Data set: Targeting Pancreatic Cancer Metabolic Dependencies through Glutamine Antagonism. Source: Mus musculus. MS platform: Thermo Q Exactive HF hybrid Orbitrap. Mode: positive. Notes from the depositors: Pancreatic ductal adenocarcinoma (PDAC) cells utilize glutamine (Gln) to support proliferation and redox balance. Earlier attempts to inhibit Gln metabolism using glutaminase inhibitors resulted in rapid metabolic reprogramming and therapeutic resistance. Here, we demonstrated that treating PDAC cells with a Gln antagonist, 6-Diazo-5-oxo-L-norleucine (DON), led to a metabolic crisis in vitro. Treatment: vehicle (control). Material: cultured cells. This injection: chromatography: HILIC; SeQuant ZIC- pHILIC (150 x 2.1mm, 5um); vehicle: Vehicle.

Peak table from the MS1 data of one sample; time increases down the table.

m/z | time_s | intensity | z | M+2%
179.0904 | 1219 | 3.1e4 | - | -
187.1311 | 1221 | 1.1e5 | - | -
241.1542 | 1221 | 3.3e4 | - | -
138.1052 | 1222 | 2.2e5 | - | -
121.9417 | 1222 | 7.4e4 | - | -
78.0319 | 1222 | 5.4e4 | - | -
617.9474 | 1222 | 4.2e4 | - | -
709.7881 | 1222 | 4.1e4 | - | -
171.1378 | 1222 | 3.1e4 | - | -
170.1174 | 1222 | 3.1e4 | - | -
121.9198 | 1224 | 6.0e4 | - | -
121.9433 | 1225 | 8.9e4 | - | -
212.1521 | 1225 | 5.2e4 | - | -
78.0546 | 1225 | 4.5e4 | - | -
185.1731 | 1226 | 9.0e4 | - | -
257.9319 | 1226 | 5.5e4 | - | -
243.2063 | 1226 | 3.3e4 | - | -
103.9557 | 1228 | 1.1e5 | - | -
75.0761 | 1229 | 4.0e4 | - | -
262.8877 | 1230 | 4.0e4 | - | -
198.9435 | 1232 | 3.4e4 | - | -
102.1280 | 1232 | 3.4e4 | - | -
180.9039 | 1232 | 3.3e4 | - | -
121.9662 | 1234 | 8.6e4 | - | -
78.0439 | 1234 | 3.9e4 | - | -
121.9208 | 1236 | 4.1e4 | - | -
70.0658 | 1237 | 3.1e4 | - | -
121.9430 | 1238 | 4.6e4 | - | -
121.9661 | 1242 | 7.7e4 | - | -
212.0399 | 1244 | 5.4e4 | - | -
78.0318 | 1245 | 3.2e4 | - | -
710.0763 | 1246 | 3.5e4 | - | -
121.9662 | 1249 | 6.8e4 | - | -
212.1497 | 1252 | 4.9e4 | - | -
121.9436 | 1253 | 3.6e4 | - | -
121.9665 | 1257 | 8.3e4 | - | -
242.9069 | 1257 | 5.2e4 | - | -
75.1005 | 1263 | 4.7e4 | - | -
113.1075 | 1265 | 6.3e4 | - | -
212.1516 | 1267 | 6.0e4 | - | -
